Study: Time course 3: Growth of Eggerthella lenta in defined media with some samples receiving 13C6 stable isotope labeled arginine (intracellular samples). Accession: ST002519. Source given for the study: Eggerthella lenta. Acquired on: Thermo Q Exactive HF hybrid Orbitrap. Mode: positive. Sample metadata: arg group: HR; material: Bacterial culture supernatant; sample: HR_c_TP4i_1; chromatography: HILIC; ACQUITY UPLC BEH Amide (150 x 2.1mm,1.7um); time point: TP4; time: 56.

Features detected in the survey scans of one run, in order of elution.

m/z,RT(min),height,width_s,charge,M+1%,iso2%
394.9077,1.34,1.9e5,3,-,-,-
248.9780,1.34,1.7e5,3,-,-,-
114.1003,1.34,1.5e5,6,-,-,-
373.8872,1.34,1.4e5,5,-,-,-
99.0138,1.34,1.3e5,4,-,-,-
330.3006,1.34,1.3e5,12,-,-,-
143.9811,1.34,1.1e5,19,-,-,-
309.2538,1.34,1.0e5,10,-,-,-
190.9787,1.34,1.0e5,55,-,-,-
249.9759,1.34,8.6e4,2,-,-,-
208.1699,1.34,8.4e4,7,-,-,-
77.9988,1.34,7.7e4,23,-,-,-
293.9999,1.34,7.6e4,4,-,-,-
218.2120,1.34,6.5e4,4,-,-,-
298.8931,1.34,4.9e4,4,-,-,-
339.1369,1.34,1.8e5,2,-,-,-
501.8066,1.34,1.3e5,7,-,-,-
170.1542,1.34,7.2e4,6,-,-,-
214.1257,1.34,7.2e4,4,-,-,-
261.1438,1.34,6.1e4,3,-,-,-
122.0965,1.36,6.0e5,4,-,-,-
109.0225,1.36,7.1e4,21,-,-,-
327.1740,1.37,1.0e5,10,-,-,-
213.0775,1.37,6.0e4,2,-,-,-
214.0311,1.38,3.8e5,5,-,-,-
141.9526,1.38,3.7e5,15,-,-,-
275.2331,1.38,3.4e5,2,-,-,-
144.9760,1.38,1.9e5,12,-,-,-
74.0851,1.38,1.6e5,9,-,-,-
328.0908,1.38,1.4e5,4,-,-,-
200.1918,1.38,1.4e5,18,-,-,-
482.4054,1.38,8.9e4,3,-,-,-
449.8145,1.38,8.7e4,23,-,-,-
330.2464,1.38,8.7e4,5,-,-,-
213.1969,1.38,8.5e4,40,-,-,-
91.0544,1.38,6.6e4,14,-,-,-
360.8205,1.38,5.4e4,4,-,-,-
326.0928,1.39,2.2e5,4,-,-,-
408.7878,1.39,1.0e5,26,-,-,-
171.1857,1.39,8.2e4,7,-,-,-
390.7976,1.39,7.4e4,13,-,-,-
232.1135,1.39,5.9e4,11,-,-,-
438.3791,1.39,4.9e4,7,-,-,-
214.0596,1.40,1.3e5,5,-,-,-
110.5219,1.40,9.1e4,10,-,-,-
107.0731,1.40,8.4e4,4,-,-,-
153.1388,1.40,7.7e4,39,-,-,-
220.1703,1.40,7.6e4,32,-,-,-
167.0897,1.40,6.0e4,3,-,-,-
99.9481,1.40,5.7e4,4,-,-,-
174.1491,1.40,5.2e4,5,-,-,-
145.0974,1.40,4.8e4,14,-,-,-
144.9761,1.41,1.7e5,11,-,-,-
214.9774,1.41,1.1e5,13,-,-,-
213.2077,1.41,1.1e5,22,-,-,-
407.8243,1.41,1.0e5,14,-,-,-
141.9289,1.41,9.6e4,4,-,-,-
140.9668,1.41,8.9e4,8,-,-,-
90.5071,1.41,7.3e4,33,-,-,-
141.9995,1.41,7.3e4,22,-,-,-
264.2441,1.41,7.0e4,13,-,-,-
144.9928,1.41,6.5e4,4,-,-,-
210.1708,1.41,6.3e4,5,-,-,-
220.1328,1.41,5.5e4,6,-,-,-
247.8645,1.41,5.4e4,5,-,-,-
237.1961,1.41,5.1e4,4,-,-,-
210.1850,1.41,4.8e4,6,-,-,-
415.2117,1.41,4.0e4,4,-,-,-
198.1492,1.42,6.1e5,2,-,-,-
216.1597,1.42,5.3e5,3,-,-,-
214.1490,1.42,3.2e5,4,-,-,-
141.9535,1.42,3.2e5,10,-,-,-
196.1804,1.42,2.1e5,11,-,-,-
154.9670,1.42,1.5e5,17,-,-,-
141.9907,1.42,1.2e5,7,-,-,-
114.9352,1.42,7.1e4,14,-,-,-
273.2982,1.42,6.9e4,20,-,-,-
156.1021,1.42,6.3e4,9,-,-,-
437.1786,1.42,4.8e4,17,-,-,-
222.2053,1.42,4.6e4,4,-,-,-
98.9658,1.42,4.0e4,5,-,-,-
182.9761,1.43,2.9e5,8,-,-,-
226.0123,1.43,1.7e5,19,-,-,-
228.0082,1.43,7.5e4,10,-,-,-
84.0445,1.43,6.8e4,14,-,-,-
174.0551,1.44,4.6e5,5,-,-,-
100.9321,1.44,4.3e5,16,-,-,-
214.1089,1.44,4.2e5,7,-,-,-
138.0915,1.44,4.0e5,7,-,-,-
214.0339,1.44,3.9e5,4,-,-,-
272.2950,1.44,3.3e5,24,-,-,-
209.1382,1.44,3.0e5,6,-,-,-
198.1769,1.44,2.9e5,7,-,-,-
202.1227,1.44,2.1e5,348,-,-,-
538.7234,1.44,2.1e5,13,-,-,-
211.1805,1.44,1.3e5,14,-,-,-
214.1259,1.44,1.2e5,7,-,-,-
187.9848,1.44,1.1e5,33,-,-,-
99.9691,1.44,1.1e5,2,-,-,-
214.0514,1.44,1.0e5,7,-,-,-
108.5176,1.44,8.8e4,17,-,-,-
285.2901,1.44,8.7e4,16,-,-,-
175.0868,1.44,8.2e4,6,-,-,-
331.9165,1.44,8.1e4,13,-,-,-
150.0585,1.44,8.1e4,20,-,-,-
144.0657,1.44,7.9e4,17,-,-,-
165.1125,1.44,7.6e4,5,-,-,-
217.0978,1.44,7.4e4,7,-,-,-
218.1537,1.44,7.1e4,7,-,-,-
276.8971,1.44,5.9e4,8,-,-,-
304.9023,1.44,5.8e4,31,-,-,-
213.9746,1.44,5.7e4,10,-,-,-
194.1181,1.44,5.7e4,9,-,-,-
197.1661,1.44,5.5e4,10,-,-,-
139.9926,1.44,5.5e4,5,-,-,-
137.1075,1.44,5.0e4,16,-,-,-
96.0445,1.45,1.2e5,6,-,-,-
99.0138,1.45,1.0e5,6,-,-,-
309.8953,1.45,8.9e4,17,-,-,-
214.1191,1.45,8.6e4,3,-,-,-
314.0145,1.45,7.2e4,25,-,-,-
261.1441,1.45,5.0e4,5,-,-,-
119.9753,1.45,4.7e4,4,-,-,-
288.1991,1.46,6.5e4,7,-,-,-
184.5399,1.47,6.4e4,20,-,-,-
161.9735,1.47,4.2e4,4,-,-,-
184.1335,1.48,2.5e5,3,-,-,-
202.1435,1.48,1.3e5,2,-,-,-
215.1049,1.48,1.1e5,3,-,-,-
198.1959,1.48,7.3e4,9,-,-,-
177.9800,1.48,6.5e4,19,-,-,-
142.1421,1.48,5.4e4,4,-,-,-
99.0917,1.48,4.8e4,6,-,-,-
157.1701,1.51,8.4e4,12,-,-,-
258.8862,1.51,6.3e4,15,-,-,-
103.9578,1.51,5.0e4,5,-,-,-
336.8031,1.51,4.9e4,4,-,-,-
140.9514,1.51,4.2e4,3,-,-,-
114.1108,1.51,4.0e4,4,-,-,-
70.0653,1.52,3.9e5,17,-,-,-
182.9949,1.52,3.2e5,41,-,-,-
229.1917,1.52,5.1e4,4,-,-,-
137.9986,1.52,4.7e4,5,-,-,-
200.0742,1.52,4.6e4,5,-,-,-
184.9894,1.53,1.5e5,5,-,-,-
195.9937,1.53,1.4e5,37,-,-,-
208.1699,1.53,5.9e4,10,-,-,-
167.0897,1.53,5.6e4,7,-,-,-
80.0496,1.53,4.1e4,4,-,-,-
97.0398,1.54,1.2e5,8,-,-,-
93.0739,1.54,7.5e4,21,-,-,-
76.0394,1.54,6.9e4,7,-,-,-
97.9650,1.54,6.8e4,3,-,-,-
97.9325,1.54,4.2e4,4,-,-,-
196.1804,1.55,2.1e5,20,-,-,-
183.0005,1.55,1.0e5,14,-,-,-
233.1221,1.55,7.2e4,26,-,-,-
90.0915,1.55,5.9e4,22,-,-,-
144.9921,1.55,5.8e4,6,-,-,-
75.1027,1.55,4.6e4,6,-,-,-
213.2132,1.56,1.4e5,14,-,-,-
214.0637,1.56,1.4e5,12,-,-,-
196.1555,1.56,1.1e5,11,-,-,-
111.0554,1.56,7.3e4,20,-,-,-
234.1152,1.56,6.7e4,12,-,-,-
214.0311,1.58,3.1e5,18,-,-,-
118.0673,1.58,8.0e4,5,-,-,-
214.0603,1.59,1.3e5,12,-,-,-
144.9753,1.59,1.2e5,6,-,-,-
217.0979,1.59,6.4e4,8,-,-,-
241.2281,1.59,6.0e4,15,-,-,-
119.9753,1.59,5.3e4,5,-,-,-
214.0705,1.60,4.0e5,9,-,-,-
214.1497,1.60,3.1e5,9,-,-,-
183.9851,1.60,2.2e5,8,-,-,-
233.1866,1.60,2.1e5,3,-,-,-
214.1202,1.60,1.2e5,6,-,-,-
434.8217,1.60,1.1e5,20,-,-,-
99.0138,1.60,9.1e4,6,-,-,-
182.9684,1.60,9.0e4,14,-,-,-
221.9938,1.60,8.5e4,10,-,-,-
183.0324,1.60,6.7e4,9,-,-,-
178.9906,1.60,4.9e4,3,-,-,-
219.0484,1.60,4.9e4,6,-,-,-
139.9923,1.60,4.6e4,10,-,-,-
188.1286,1.61,3.9e5,3,-,-,-
79.0213,1.61,3.4e5,4,-,-,-
74.0941,1.61,2.2e5,6,-,-,-
136.1123,1.61,2.0e5,4,-,-,-
318.9081,1.61,9.4e4,39,-,-,-
337.1212,1.61,6.4e4,20,-,-,-
117.0741,1.61,6.1e4,14,-,-,-
195.1573,1.62,3.9e5,348,-,-,-
302.2694,1.62,3.7e5,15,-,-,-
341.9242,1.62,2.0e5,53,-,-,-
214.1155,1.62,1.8e5,16,-,-,-
139.9988,1.62,1.7e5,13,-,-,-
354.9323,1.62,1.4e5,23,-,-,-
304.8920,1.62,1.3e5,16,-,-,-
257.1794,1.62,1.2e5,9,-,-,-
140.9668,1.62,8.9e4,20,-,-,-
139.9958,1.62,8.4e4,37,-,-,-
200.2371,1.62,6.7e4,8,-,-,-
127.1231,1.62,5.6e4,3,-,-,-
152.0707,1.62,5.5e4,11,-,-,-
99.9481,1.62,5.4e4,32,-,-,-
181.0149,1.62,5.2e4,4,-,-,-
394.3529,1.62,4.6e4,4,-,-,-
130.0501,1.62,4.5e4,13,-,-,-
317.3249,1.62,4.5e4,4,-,-,-
100.9321,1.62,3.7e5,24,-,-,-
284.2070,1.62,2.1e5,9,-,-,-
176.1033,1.62,7.7e4,31,-,-,-
190.1230,1.62,6.3e4,57,-,-,-
218.0912,1.62,5.2e4,12,-,-,-
404.8163,1.62,4.1e4,10,-,-,-
214.0673,1.64,2.7e5,10,-,-,-
99.9693,1.64,9.0e4,16,-,-,-
165.1389,1.64,8.2e4,27,-,-,-
214.1306,1.64,8.1e4,8,-,-,-
110.0602,1.64,7.3e4,27,-,-,-
70.9419,1.64,6.5e4,38,-,-,-
159.0267,1.64,5.8e4,10,-,-,-
177.1123,1.64,5.4e4,6,-,-,-
131.1627,1.64,4.8e4,9,-,-,-
179.0644,1.64,4.5e4,5,-,-,-
212.1492,1.65,3.3e5,6,-,-,-
217.0979,1.65,8.1e4,20,-,-,-
196.1876,1.65,6.4e4,5,-,-,-
276.8974,1.65,6.2e4,5,-,-,-
330.2464,1.65,5.7e4,5,-,-,-
145.9894,1.65,4.2e4,4,-,-,-
240.1810,1.65,6.0e5,7,1,11,-
200.9723,1.65,1.3e5,68,-,-,-
182.9977,1.65,1.3e5,44,-,-,-
133.0861,1.65,1.2e5,6,-,-,-
206.9950,1.65,9.6e4,4,-,-,-
196.1835,1.65,8.0e4,6,-,-,-
298.8932,1.65,6.3e4,9,-,-,-
183.0041,1.65,6.1e4,5,-,-,-
99.0555,1.65,5.6e4,5,-,-,-
89.0598,1.66,2.1e5,7,-,-,-
357.3478,1.66,7.7e4,23,-,-,-
194.1735,1.66,7.6e4,30,-,-,-
89.0710,1.66,4.8e4,4,-,-,-
536.7277,1.67,5.1e4,7,-,-,-
128.9631,1.67,4.9e4,6,-,-,-
313.9057,1.67,4.3e4,7,-,-,-
231.1301,1.68,6.2e4,5,-,-,-
332.3314,1.68,5.9e4,2,-,-,-
196.1553,1.69,4.3e5,6,-,-,-
168.1233,1.69,3.5e5,6,-,-,-
184.0968,1.69,2.8e5,8,-,-,-
198.1768,1.69,2.5e5,4,-,-,-
200.1279,1.69,1.3e5,6,-,-,-
144.9769,1.69,1.2e5,15,-,-,-
99.0135,1.69,9.2e4,4,-,-,-
197.1676,1.69,7.7e4,10,-,-,-
299.3061,1.69,4.7e4,3,-,-,-
336.8031,1.69,4.4e4,5,-,-,-
98.0137,1.69,3.9e4,4,-,-,-
123.0554,1.70,2.4e5,5,-,-,-
124.0758,1.70,9.5e4,7,-,-,-
520.3336,1.70,5.9e4,4,-,-,-
108.5176,1.71,6.5e4,20,-,-,-
261.9804,1.71,5.3e4,2,-,-,-
146.9874,1.73,5.9e4,15,-,-,-
111.0554,1.73,5.6e4,7,-,-,-
284.3315,1.74,3.2e5,2,-,-,-
156.1498,1.74,5.2e4,6,-,-,-
208.1699,1.74,4.9e4,3,-,-,-
109.0224,1.74,4.7e4,6,-,-,-
196.1556,1.75,1.1e5,6,-,-,-
214.0604,1.75,9.6e4,9,-,-,-
196.1195,1.75,6.6e4,7,-,-,-
201.9762,1.75,6.0e4,4,-,-,-
177.9801,1.75,5.7e4,9,-,-,-
80.0495,1.75,5.1e4,4,-,-,-
228.2323,1.75,4.8e4,9,-,-,-
214.0339,1.76,2.8e5,10,-,-,-
283.1752,1.76,2.7e5,11,-,-,-
156.1021,1.76,2.0e5,4,-,-,-
174.1128,1.76,1.3e5,3,-,-,-
74.0849,1.76,1.0e5,4,-,-,-
141.9276,1.76,8.2e4,7,-,-,-
182.9402,1.76,7.5e4,7,-,-,-
136.0217,1.76,6.4e4,23,-,-,-
236.2128,1.76,5.8e4,22,-,-,-
505.7493,1.76,5.2e4,3,-,-,-
213.9737,1.76,5.2e4,12,-,-,-
144.9916,1.76,4.8e4,2,-,-,-
161.9734,1.76,4.5e4,11,-,-,-
93.0448,1.77,4.9e5,4,-,-,-
198.1769,1.77,2.6e5,8,-,-,-
140.0474,1.77,1.9e5,3,-,-,-
243.9967,1.77,1.1e5,3,-,-,-
146.0601,1.78,4.9e5,6,1,11,-
241.9988,1.78,2.7e5,3,-,-,-
122.0368,1.78,1.0e5,3,-,-,-
117.9597,1.78,8.4e4,29,-,-,-
214.0498,1.78,7.5e4,5,-,-,-
187.9811,1.78,6.8e4,7,-,-,-
355.8767,1.78,5.9e4,7,-,-,-
144.9734,1.78,5.6e4,5,-,-,-
99.0917,1.78,5.6e4,13,-,-,-
179.0642,1.78,4.8e4,4,-,-,-
200.0742,1.78,4.1e4,7,-,-,-
144.9888,1.79,1.3e5,23,-,-,-
214.2044,1.79,6.0e4,9,-,-,-
293.8829,1.79,3.8e4,4,-,-,-
248.1286,1.80,9.1e4,7,-,-,-
332.3162,1.81,3.4e5,29,1,25,-
298.1343,1.81,7.9e4,4,-,-,-
127.0868,1.81,4.8e4,14,-,-,-
144.9505,1.81,4.5e4,15,-,-,-
168.9198,1.81,4.3e4,5,-,-,-
198.1958,1.82,8.3e4,3,-,-,-
90.0914,1.82,5.7e4,12,-,-,-
105.0699,1.82,5.6e4,17,-,-,-
221.9941,1.82,5.0e4,6,-,-,-
223.0545,1.82,4.8e4,10,-,-,-
145.9893,1.82,4.1e4,3,-,-,-
194.1180,1.83,6.3e4,12,-,-,-
344.2281,1.84,5.1e5,7,1,16,-
214.1472,1.84,3.2e5,6,-,-,-
214.0292,1.84,2.2e5,2,-,-,-
221.0114,1.84,9.8e4,4,-,-,-
77.9989,1.84,6.4e4,5,-,-,-
84.0445,1.84,5.6e4,27,-,-,-
119.9753,1.84,5.4e4,10,-,-,-
60.0446,1.85,4.8e5,90,-,-,-
183.0311,1.85,7.8e4,11,-,-,-
196.2199,1.85,7.6e4,71,-,-,-
299.3061,1.85,5.6e4,6,-,-,-
174.0550,1.85,5.1e4,13,-,-,-
74.0787,1.86,2.0e5,7,-,-,-
126.1027,1.88,4.9e4,4,-,-,-
330.3200,1.88,4.1e4,10,-,-,-
388.2546,1.89,2.9e5,5,1,24,-
99.0138,1.89,9.3e4,9,-,-,-
258.2791,1.89,6.7e4,2,-,-,-
200.2371,1.89,6.2e4,11,-,-,-
313.1437,1.89,5.8e4,12,-,-,-
159.0266,1.89,5.2e4,12,-,-,-
158.1654,1.90,3.3e5,36,-,-,-
208.1810,1.90,2.8e5,71,-,-,-
196.1804,1.90,2.2e5,68,-,-,-
107.0731,1.90,1.0e5,4,-,-,-
94.0653,1.90,5.9e4,14,-,-,-
158.0813,1.90,5.2e4,7,-,-,-
161.9735,1.90,5.1e4,8,-,-,-
92.0892,1.90,5.0e4,7,-,-,-
181.0150,1.90,4.5e4,6,-,-,-
127.1230,1.90,4.3e4,4,-,-,-
121.0886,1.90,9.3e4,3,-,-,-
153.1024,1.90,5.8e4,26,-,-,-
196.1874,1.90,5.4e4,16,-,-,-
184.5399,1.90,5.1e4,24,-,-,-
187.0169,1.90,5.1e4,9,-,-,-
130.0978,1.90,5.0e4,6,-,-,-
133.9271,1.91,6.4e4,6,-,-,-
212.1649,1.91,6.1e4,14,-,-,-
122.4761,1.91,4.7e4,3,-,-,-
121.7171,1.91,4.4e4,3,-,-,-
182.9400,1.92,7.2e4,19,-,-,-
97.9651,1.92,6.3e4,15,-,-,-
357.8240,1.92,6.1e4,5,-,-,-
194.1735,1.92,5.0e4,4,-,-,-
198.1769,1.93,2.8e5,6,-,-,-
196.1592,1.93,2.3e5,53,-,-,-
196.1615,1.93,2.1e5,11,-,-,-
183.0016,1.93,5.6e4,4,-,-,-
246.1522,1.94,2.6e5,9,-,-,-
432.2810,1.94,2.5e5,5,-,-,-
197.1678,1.94,1.0e5,18,-,-,-
304.9021,1.94,6.1e4,6,-,-,-
137.1075,1.94,5.8e4,39,-,-,-
214.0475,1.94,4.7e4,5,-,-,-
140.9664,1.94,4.5e4,4,-,-,-
277.8604,1.94,4.5e4,7,-,-,-
230.2479,1.95,4.7e5,3,-,-,-
125.0711,1.95,2.1e5,47,-,-,-
180.1019,1.95,9.0e4,3,-,-,-
208.1543,1.95,7.9e4,13,-,-,-
156.1498,1.95,5.8e4,28,-,-,-
183.0323,1.95,5.8e4,9,-,-,-
236.2125,1.95,5.7e4,7,-,-,-
104.9591,1.95,4.5e4,4,-,-,-
218.0911,1.95,4.0e4,10,-,-,-
227.1754,1.96,1.8e5,10,-,-,-
214.1209,1.96,9.4e4,18,-,-,-
196.1835,1.96,7.8e4,10,-,-,-
167.0897,1.96,7.1e4,25,-,-,-
217.0978,1.96,5.8e4,4,-,-,-
76.0394,1.96,5.4e4,5,-,-,-
177.9800,1.96,4.7e4,6,-,-,-
90.0914,1.96,4.4e4,15,-,-,-
99.0554,1.96,4.1e4,7,-,-,-
438.3790,1.96,3.9e4,6,-,-,-
99.0137,1.97,1.2e5,5,-,-,-
